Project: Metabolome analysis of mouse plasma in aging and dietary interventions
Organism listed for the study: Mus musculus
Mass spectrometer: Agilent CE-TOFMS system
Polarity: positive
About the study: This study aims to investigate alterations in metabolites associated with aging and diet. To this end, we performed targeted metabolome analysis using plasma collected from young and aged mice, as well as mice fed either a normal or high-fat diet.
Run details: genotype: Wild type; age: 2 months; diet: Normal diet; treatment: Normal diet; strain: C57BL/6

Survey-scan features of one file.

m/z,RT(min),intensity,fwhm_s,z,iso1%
64.019,24.69,2.7e3,11,-,-
67.351,24.69,2.4e3,6,-,-
197.229,24.69,2.4e3,438,-,-
55.037,24.70,1.0e4,5,-,-
66.028,24.70,8.4e3,7,-,-
66.230,24.70,8.4e3,9,-,-
66.559,24.70,5.0e3,5,-,-
66.663,24.71,4.3e3,5,-,-
487.358,24.72,3.0e3,90,-,-
116.986,24.73,4.3e3,7,-,-
101.009,24.73,2.5e3,5,-,-
201.112,24.73,2.2e3,12,-,-
93.053,24.74,3.3e3,11,-,-
67.408,24.74,2.4e3,5,-,-
251.073,24.75,2.6e3,13,-,-
385.297,24.77,2.4e3,7,-,-
83.149,24.79,2.4e3,7,-,-
66.196,24.81,9.4e3,3,-,-
87.080,24.81,2.9e3,20,-,-
223.102,24.81,2.2e3,22,-,-
66.437,24.82,5.3e3,7,-,-
183.215,24.82,2.4e3,8,-,-
385.291,24.83,2.7e3,95,-,-
297.245,24.83,2.5e3,21,-,-
66.399,24.84,6.0e3,6,-,-
66.634,24.91,4.5e3,8,-,-
93.050,24.91,3.8e3,15,-,-
165.008,24.91,2.9e3,13,-,-
101.011,24.91,2.4e3,9,-,-
116.996,24.92,5.7e3,18,-,-
55.037,24.93,1.0e4,15,-,-
162.995,24.93,4.1e3,27,-,-
135.028,24.93,3.7e3,102,-,-
107.072,24.95,3.4e3,10,-,-
64.022,24.97,2.9e3,5,-,-
487.366,25.01,3.1e3,13,-,-
51.106,25.01,2.2e3,21,-,-
66.766,25.02,3.9e3,5,-,-
68.998,25.03,6.0e3,43,-,-
182.033,25.05,3.1e3,80,-,-
355.287,25.07,5.5e3,3,-,-
101.009,25.07,2.4e3,8,-,-
66.024,25.10,8.8e3,7,-,-
67.342,25.10,2.5e3,5,-,-
68.019,25.11,4.0e3,8,-,-
66.559,25.12,4.7e3,6,-,-
65.996,25.17,8.9e3,3,-,-
135.024,25.17,3.4e3,6,-,-
66.865,25.18,3.5e3,5,-,-
65.968,25.19,9.1e3,5,-,-
183.211,25.19,2.2e3,26,-,-
67.025,25.20,3.3e3,7,-,-
129.029,25.21,1.0e4,5,-,-
55.037,25.21,1.0e4,9,-,-
64.019,25.21,2.9e3,47,-,-
297.245,25.22,2.4e3,4,-,-
116.996,25.23,5.4e3,13,-,-
135.028,25.23,3.7e3,161,-,-
66.253,25.24,7.7e3,8,-,-
93.050,25.24,3.7e3,21,-,-
64.980,25.25,2.7e3,3,-,-
165.008,25.25,2.7e3,7,-,-
65.864,25.29,1.1e4,6,-,-
129.033,25.31,1.1e4,11,-,-
107.072,25.31,3.7e3,45,-,-
66.644,25.33,4.2e3,4,-,-
67.181,25.33,3.3e3,9,-,-
97.172,25.35,7.5e3,32,-,-
97.212,25.35,4.9e3,9,-,-
83.149,25.35,2.5e3,35,-,-
164.985,25.38,2.4e3,16,-,-
101.009,25.39,2.8e3,19,-,-
162.990,25.40,5.0e3,43,-,-
84.962,25.40,3.1e3,89,-,-
66.277,25.41,7.0e3,7,-,-
413.330,25.42,3.1e3,9,-,-
116.986,25.43,4.0e3,6,-,-
66.253,25.44,7.4e3,6,-,-
66.160,25.48,1.3e4,7,-,-
93.053,25.48,3.6e3,5,-,-
66.181,25.49,1.3e4,5,-,-
55.037,25.49,1.0e4,7,-,-
66.738,25.49,3.8e3,3,-,-
64.985,25.49,2.7e3,6,-,-
68.023,25.50,4.0e3,9,-,-
311.260,25.50,4.0e3,7,-,-
97.202,25.50,2.4e3,5,-,-
182.038,25.51,2.6e3,7,-,-
93.050,25.52,3.6e3,8,-,-
87.081,25.52,2.9e3,103,-,-
66.455,25.53,5.2e3,7,-,-
68.080,25.53,2.2e3,6,-,-
68.020,25.54,4.2e3,11,-,-
165.015,25.55,2.7e3,5,-,-
164.984,25.55,2.2e3,5,-,-
66.230,25.57,8.6e3,20,-,-
66.893,25.57,3.4e3,5,-,-
297.238,25.57,2.7e3,5,1,22
101.011,25.58,2.8e3,13,-,-
67.162,25.60,3.4e3,11,-,-
66.785,25.61,3.7e3,5,-,-
487.366,25.61,3.0e3,6,-,-
64.980,25.61,2.8e3,10,-,-
67.205,25.63,2.8e3,6,-,-
66.587,25.68,4.6e3,5,-,-
83.149,25.68,2.6e3,15,-,-
162.995,25.70,3.5e3,6,-,-
66.926,25.71,3.2e3,4,-,-
355.281,25.72,5.9e3,33,-,-
66.182,25.74,1.2e4,6,-,-
116.996,25.74,4.7e3,8,-,-
182.038,25.75,2.9e3,18,-,-
68.020,25.78,4.1e3,27,-,-
66.841,25.78,3.6e3,5,-,-
66.390,25.79,5.9e3,5,-,-
66.912,25.80,3.3e3,3,-,-
64.020,25.81,2.7e3,22,-,-
116.986,25.82,3.8e3,5,-,-
66.785,25.82,3.7e3,9,-,-
129.033,25.83,1.0e4,30,-,-
93.050,25.83,3.4e3,5,-,-
129.029,25.84,1.0e4,7,-,-
66.625,25.84,4.4e3,5,-,-
66.804,25.84,3.7e3,7,-,-
183.215,25.84,2.4e3,8,-,-
385.290,25.88,2.6e3,51,-,-
93.019,25.89,7.2e3,1623,-,-
116.996,25.90,4.9e3,33,-,-
182.032,25.90,3.0e3,23,-,-
66.465,25.91,5.7e3,5,-,-
101.009,25.91,2.4e3,15,-,-
66.160,25.94,1.3e4,17,-,-
66.399,25.94,6.2e3,6,-,-
66.775,25.94,3.8e3,8,-,-
385.298,25.95,2.4e3,10,-,-
164.984,25.95,2.3e3,8,-,-
107.072,25.97,3.6e3,37,-,-
67.261,25.97,2.8e3,6,-,-
165.014,25.98,2.9e3,8,-,-
65.939,26.00,9.4e3,4,-,-
68.998,26.01,5.6e3,57,-,-
93.053,26.01,3.4e3,12,-,-
83.149,26.01,2.7e3,19,-,-
68.067,26.01,2.3e3,9,-,-
67.389,26.01,2.3e3,5,-,-
64.904,26.01,2.2e3,7,-,-
66.686,26.02,4.2e3,8,-,-
66.992,26.03,3.4e3,5,-,-
165.008,26.04,2.6e3,10,-,-
66.648,26.08,4.1e3,6,-,-
101.013,26.08,2.7e3,11,-,-
183.216,26.09,2.3e3,7,-,-
129.029,26.10,1.1e4,12,-,-
66.338,26.10,6.6e3,5,-,-
251.073,26.10,2.9e3,89,-,-
97.172,26.11,3.6e3,35,-,-
67.370,26.12,2.4e3,5,-,-
487.358,26.13,2.6e3,16,-,-
65.986,26.14,8.7e3,5,-,-
101.009,26.14,3.0e3,7,-,-
162.990,26.15,3.8e3,9,-,-
51.106,26.15,2.4e3,43,-,-
93.052,26.19,3.6e3,9,-,-
66.851,26.20,3.5e3,7,-,-
107.069,26.22,3.1e3,7,-,-
182.032,26.22,3.1e3,7,-,-
297.238,26.22,2.7e3,4,-,-
201.112,26.22,2.3e3,12,-,-
68.015,26.23,3.5e3,4,-,-
413.330,26.23,3.4e3,6,-,-
67.233,26.23,2.8e3,4,-,-
183.211,26.23,2.6e3,87,-,-
311.254,26.24,4.8e3,23,-,-
67.408,26.24,2.3e3,5,-,-
165.007,26.25,2.6e3,7,-,-
487.365,26.28,2.9e3,7,-,-
67.162,26.29,3.6e3,5,-,-
55.037,26.31,1.0e4,9,-,-
385.290,26.31,2.4e3,22,-,-
66.160,26.32,1.3e4,15,-,-
182.032,26.32,2.9e3,10,-,-
101.012,26.32,2.3e3,6,-,-
355.281,26.33,5.4e3,9,-,-
67.332,26.35,2.5e3,7,-,-
66.578,26.37,4.5e3,5,-,-
97.211,26.38,2.3e3,5,-,-
129.032,26.41,1.1e4,29,-,-
297.238,26.42,2.7e3,9,-,-
66.347,26.43,6.4e3,5,-,-
67.162,26.43,3.4e3,5,-,-
66.205,26.44,9.7e3,4,-,-
66.436,26.48,5.5e3,7,-,-
68.017,26.49,3.7e3,10,-,-
165.015,26.49,2.7e3,9,-,-
162.995,26.50,4.6e3,20,-,-
107.069,26.50,3.3e3,4,-,-
84.962,26.51,2.6e3,40,-,-
93.092,26.52,5.6e3,1273,-,-
66.879,26.53,3.2e3,4,-,-
101.009,26.53,2.8e3,17,-,-
